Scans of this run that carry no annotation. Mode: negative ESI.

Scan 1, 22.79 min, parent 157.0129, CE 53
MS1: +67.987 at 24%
Product m/z;intensity
51.4343;32
54.8399;32
70.5867;44
73.8475;36
89.0252;100
91.9921;45
115.8218;40

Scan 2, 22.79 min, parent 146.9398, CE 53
Product m/z;intensity
61.9883;100

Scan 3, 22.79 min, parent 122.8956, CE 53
Product m/z;intensity
60.7255;75
69.0015;86
86.6028;98
95.1553;94
105.1048;76
111.2060;100
111.2138;88
113.8996;79

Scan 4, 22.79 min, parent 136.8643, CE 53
Product m/z;intensity
61.8727;35
74.1111;33
93.0356;40
136.8640;100

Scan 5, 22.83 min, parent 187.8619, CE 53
Product m/z;intensity
61.9883;100
141.8695;65
159.8800;46
187.8619;6

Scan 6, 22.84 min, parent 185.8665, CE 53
Product m/z;intensity
57.9757;16
61.9884;100
67.0753;9
85.1134;8
129.9336;8
139.8741;67
157.8846;32

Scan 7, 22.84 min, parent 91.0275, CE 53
Product m/z;intensity
56.9021;84
59.3947;86
79.2371;100
80.8863;91

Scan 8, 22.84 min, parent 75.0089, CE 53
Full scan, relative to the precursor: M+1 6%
Product m/z;intensity
53.6551;9
62.9898;10
63.9612;9
64.4681;10
65.6642;9
67.4096;9
75.0089;100

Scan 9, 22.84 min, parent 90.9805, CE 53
Product m/z;intensity
64.0282;100

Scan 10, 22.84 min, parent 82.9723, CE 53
Product m/z;intensity
55.7148;89
57.5653;92
59.5879;97
64.2480;95
69.3937;100

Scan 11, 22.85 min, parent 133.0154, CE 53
Product m/z;intensity
56.7751;20
68.9962;100
79.2447;26
91.9901;47

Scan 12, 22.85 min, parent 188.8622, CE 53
Product m/z;intensity
61.9884;100
72.9222;12
75.0445;12
91.9906;25
124.8929;17
142.8700;25

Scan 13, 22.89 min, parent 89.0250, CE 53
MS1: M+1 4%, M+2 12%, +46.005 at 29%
Product m/z;intensity
61.5257;1
71.0141;3
89.0251;100

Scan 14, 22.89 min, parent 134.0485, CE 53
Product m/z;intensity
91.9894;33
92.0265;23
104.0959;16
107.0378;44
119.0765;17
134.0486;100

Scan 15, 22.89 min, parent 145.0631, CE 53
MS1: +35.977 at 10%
Product m/z;intensity
55.5483;48
56.3446;46
60.6569;51
69.2092;54
70.6691;55
91.9896;100
98.0439;68
108.0489;56
114.3306;75
129.2504;69

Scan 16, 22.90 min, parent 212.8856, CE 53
Product m/z;intensity
61.9882;70
91.9922;16
97.8879;11
120.9003;100
206.0774;16

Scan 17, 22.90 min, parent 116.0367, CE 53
Product m/z;intensity
91.9899;100
111.0198;58

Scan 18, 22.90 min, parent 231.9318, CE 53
Product m/z;intensity
53.4915;11
61.6470;16
61.9883;100
64.5736;14
65.2684;10
69.5549;13
86.1567;14
91.9920;28
92.2181;15
95.1743;17
99.9269;17
199.5188;15

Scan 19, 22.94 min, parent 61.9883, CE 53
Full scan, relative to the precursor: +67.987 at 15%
Product m/z;intensity
61.9884;100

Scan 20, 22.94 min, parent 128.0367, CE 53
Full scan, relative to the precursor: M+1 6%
Product m/z;intensity
51.8475;5
91.9893;12
93.3076;7
109.9317;7
128.0368;100

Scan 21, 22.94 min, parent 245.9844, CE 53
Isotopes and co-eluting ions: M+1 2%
Product m/z;intensity
61.9883;100
88.6165;2
90.6921;2
91.7565;2
212.2944;2

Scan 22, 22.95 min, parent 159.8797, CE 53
Product m/z;intensity
61.9883;100
96.0232;15
100.8887;16
103.1373;16
141.8690;99
159.8799;81

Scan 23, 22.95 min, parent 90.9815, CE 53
Product m/z;intensity
58.9523;78
88.3246;100

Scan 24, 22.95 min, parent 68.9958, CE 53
Product m/z;intensity
69.0095;100

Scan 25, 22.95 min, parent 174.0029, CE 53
Product m/z;intensity
61.9883;100
68.0461;8
104.8616;9
128.0370;10
151.9163;10

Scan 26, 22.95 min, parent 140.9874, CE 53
Product m/z;intensity
51.6214;89
52.1662;85
54.3004;88
54.8610;98
59.4771;97
139.1884;100

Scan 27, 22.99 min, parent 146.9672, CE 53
Product m/z;intensity
61.9883;100

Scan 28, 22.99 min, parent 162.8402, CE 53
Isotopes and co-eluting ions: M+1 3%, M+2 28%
Product m/z;intensity
60.0781;3
61.9883;13
74.0329;4
91.9891;5
91.9940;5
162.8404;100

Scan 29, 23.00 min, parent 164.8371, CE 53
Product m/z;intensity
66.9706;10
78.9593;13
120.9335;14
164.8373;100

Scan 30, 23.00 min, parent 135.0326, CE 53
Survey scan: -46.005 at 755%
Product m/z;intensity
65.0146;38
66.0099;26
81.0954;7
89.0251;31
92.0262;100
97.1146;7
135.0328;75

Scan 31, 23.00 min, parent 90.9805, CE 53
Product m/z;intensity
51.6999;81
56.1498;98
57.5368;96
58.6111;88
78.1205;100
82.4015;98

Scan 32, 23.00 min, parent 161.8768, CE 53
Product m/z;intensity
61.9883;51
64.0035;28
91.9922;30
143.8669;100
161.8767;77

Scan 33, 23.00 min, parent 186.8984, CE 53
Product m/z;intensity
57.0824;6
61.9883;100
78.0549;6
80.8852;6
110.0223;7
122.8959;41

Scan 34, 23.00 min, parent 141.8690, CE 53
Product m/z;intensity
77.9772;79
99.0271;100
104.0568;89

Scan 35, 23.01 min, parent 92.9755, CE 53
Product m/z;intensity
52.5088;75
58.2426;100
59.4868;86
64.8761;79
69.4195;88
76.2739;92

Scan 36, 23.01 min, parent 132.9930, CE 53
Product m/z;intensity
68.9959;100
71.0141;28
81.0373;31
91.9914;33
96.0106;37
96.9881;26
115.0056;34

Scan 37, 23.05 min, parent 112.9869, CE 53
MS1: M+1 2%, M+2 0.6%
Product m/z;intensity
68.9958;100
112.9871;2

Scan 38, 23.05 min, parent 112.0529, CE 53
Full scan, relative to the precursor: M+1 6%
Product m/z;intensity
58.6341;7
68.6146;8
72.0720;9
91.4902;8
93.8936;10
112.0530;100

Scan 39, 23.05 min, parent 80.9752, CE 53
Product m/z;intensity
65.8426;100
66.2333;75
66.3255;74

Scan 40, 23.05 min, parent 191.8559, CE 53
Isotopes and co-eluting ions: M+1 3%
Product m/z;intensity
61.9883;100
84.8764;6
91.9893;9
91.9943;8
145.8636;45
163.8740;37
191.8570;9

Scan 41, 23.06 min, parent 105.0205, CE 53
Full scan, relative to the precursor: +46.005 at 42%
Product m/z;intensity
55.0245;8
59.0137;100
71.9793;10
74.9263;9
91.9913;14

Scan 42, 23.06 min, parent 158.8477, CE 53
Product m/z;intensity
91.9934;91
95.8697;53
118.0979;48
158.8481;100

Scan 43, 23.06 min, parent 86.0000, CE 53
Product m/z;intensity
54.3783;33
86.0005;100

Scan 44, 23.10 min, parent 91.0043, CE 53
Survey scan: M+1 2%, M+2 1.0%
Product m/z;intensity
50.3926;76
56.4932;91
66.8088;100

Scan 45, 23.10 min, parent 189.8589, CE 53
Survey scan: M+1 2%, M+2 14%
Product m/z;intensity
61.9883;100
143.8665;67
161.8771;40
189.8592;6

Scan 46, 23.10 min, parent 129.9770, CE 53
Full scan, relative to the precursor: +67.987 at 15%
Product m/z;intensity
61.9884;100
91.9917;4
99.8932;3
103.1030;3

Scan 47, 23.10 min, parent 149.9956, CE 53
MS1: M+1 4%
Product m/z;intensity
52.5538;82
78.5796;84
89.3477;100
91.0792;73
95.8431;84
100.6287;83
106.3296;86
135.7371;95

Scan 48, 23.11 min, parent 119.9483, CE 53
Product m/z;intensity
61.3600;4
61.8058;4
61.9884;100
91.9911;6
113.9043;5
114.4099;5

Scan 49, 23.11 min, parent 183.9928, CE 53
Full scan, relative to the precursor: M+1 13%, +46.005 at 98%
Product m/z;intensity
57.9757;20
68.9959;100
69.9993;39
91.9931;10
113.9904;22
173.0549;8

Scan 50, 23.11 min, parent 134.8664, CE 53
Product m/z;intensity
65.0145;43
66.0099;9
68.9430;6
72.0421;7
89.0252;19
91.9933;17
92.0262;100
128.9389;7
134.8666;40

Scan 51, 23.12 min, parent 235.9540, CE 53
Product m/z;intensity
61.9884;100
67.0936;7
91.9894;15
205.2503;10

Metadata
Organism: Mus musculus
MS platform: Thermo Q Exactive Orbitrap
Sample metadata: dose: 3 µg per mouse; time: 4 h after injection; treatment: intracerebroventricular leptin; material: duodenum intestinal content; chromatography: HILIC; Merck SeQuant ZIC-HILIC (150 x 2.1 mm, 5 µm); treatment group: Leptin
Project: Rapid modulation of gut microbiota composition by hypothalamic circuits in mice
